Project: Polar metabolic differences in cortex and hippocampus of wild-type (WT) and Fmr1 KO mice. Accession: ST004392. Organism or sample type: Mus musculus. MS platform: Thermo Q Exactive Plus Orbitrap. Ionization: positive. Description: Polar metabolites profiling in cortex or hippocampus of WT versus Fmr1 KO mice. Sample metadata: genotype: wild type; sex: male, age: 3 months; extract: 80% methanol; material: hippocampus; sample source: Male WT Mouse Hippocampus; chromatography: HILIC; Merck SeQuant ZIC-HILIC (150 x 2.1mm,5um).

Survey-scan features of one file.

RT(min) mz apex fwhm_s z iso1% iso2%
2.32 85.076 8.2e4 23 - - -
2.32 126.066 6.9e4 36 - - -
2.32 141.102 6.9e4 25 - - -
2.32 187.107 5.8e4 38 - - -
2.32 122.071 5.4e4 31 - - -
2.32 86.006 5.4e4 35 - - -
2.32 134.071 5.3e4 13 - - -
2.32 215.978 4.8e4 10 - - -
2.32 186.149 4.3e4 12 - - -
2.32 168.102 4.3e4 31 - - -
2.35 138.091 1.9e5 26 - - -
2.35 144.102 7.5e4 38 - - -
2.37 89.060 1.6e5 59 - - -
2.37 275.106 1.4e5 49 - - -
2.37 212.087 1.3e5 38 - - -
2.37 162.058 9.5e4 36 - - -
2.37 708.511 5.6e4 32 - - -
2.40 214.099 1.2e5 45 - - -
2.40 237.196 8.6e4 48 - - -
2.40 243.087 7.6e4 25 - - -
2.40 165.102 4.7e4 31 - - -
2.40 174.076 4.4e4 28 - - -
2.42 184.181 5.8e4 38 - - -
2.42 154.097 5.7e4 23 - - -
2.42 122.097 5.5e4 32 - - -
2.42 118.091 4.7e4 16 - - -
2.42 137.025 4.7e4 22 - - -
2.42 111.117 4.0e4 15 - - -
2.42 508.545 3.3e4 9 - - -
2.44 298.346 4.9e5 44 - - -
2.44 124.076 1.1e5 35 - - -
2.44 143.081 5.8e4 17 - - -
2.47 151.096 6.0e5 31 - - -
2.47 222.116 7.1e4 38 - - -
2.47 923.485 5.1e4 17 - - -
2.49 83.061 3.0e5 25 - - -
2.49 174.112 9.1e4 42 - - -
2.49 366.211 3.9e4 16 - - -
2.49 733.612 3.9e4 13 - - -
2.49 355.412 3.6e4 22 - - -
2.52 435.166 1.6e5 17 - - -
2.52 190.086 1.2e5 52 - - -
2.52 154.086 1.1e5 57 - - -
2.52 198.128 1.1e5 28 - - -
2.52 112.087 1.0e5 41 - - -
2.52 169.097 9.8e4 32 - - -
2.52 183.095 9.6e4 31 - - -
2.52 182.165 7.7e4 39 - - -
2.52 199.169 6.4e4 35 - - -
2.52 279.101 5.8e4 48 - - -
2.52 254.247 4.8e4 7 - - -
2.52 101.116 4.7e4 10 - - -
2.52 129.139 4.1e4 9 - - -
2.52 140.107 4.1e4 12 - - -
2.52 420.332 3.6e4 12 - - -
2.54 170.117 1.6e5 80 - - -
2.54 115.087 1.5e5 28 - - -
2.54 192.069 1.5e5 31 - - -
2.54 91.029 8.4e4 58 - - -
2.54 284.961 8.4e4 44 - - -
2.54 112.112 7.4e4 42 - - -
2.54 168.123 6.5e4 22 - - -
2.54 188.107 5.3e4 35 - - -
2.54 128.954 4.7e4 23 - - -
2.54 280.263 3.7e4 9 - - -
2.54 132.077 3.5e4 9 - - -
2.57 255.065 7.7e4 20 - - -
2.57 74.098 5.0e4 10 - - -
2.59 212.127 3.7e4 15 - - -
2.61 286.958 8.3e4 39 - - -
2.64 100.076 2.5e5 36 - - -
2.64 116.107 6.7e4 41 - - -
2.64 130.123 6.5e4 39 - - -
2.64 132.066 5.7e4 22 - - -
2.64 229.154 4.8e4 17 - - -
2.64 148.097 4.4e4 23 - - -
2.64 155.070 3.6e4 13 - - -
2.66 411.094 7.9e4 16 - - -
2.66 400.244 6.9e4 45 - - -
2.66 154.123 4.7e4 19 - - -
2.66 134.071 4.5e4 7 - - -
2.66 129.066 3.3e4 13 - - -
2.69 114.128 3.0e5 6 - - -
2.69 73.077 1.7e5 10 - - -
2.69 354.409 1.3e5 58 - - -
2.69 99.092 1.3e5 9 - - -
2.69 188.128 1.2e5 33 - - -
2.69 299.100 9.3e4 26 - - -
2.69 134.060 8.1e4 29 - - -
2.69 532.536 8.0e4 20 - - -
2.69 294.144 7.6e4 30 - - -
2.69 128.143 7.1e4 23 - - -
2.69 176.020 6.3e4 20 - - -
2.69 232.169 6.3e4 36 - - -
2.69 112.051 5.9e4 14 - - -
2.69 145.133 5.9e4 7 - - -
2.69 118.123 5.4e4 35 - - -
2.69 197.165 5.3e4 10 - - -
2.69 212.081 5.0e4 20 - - -
2.69 223.096 3.9e4 12 - - -
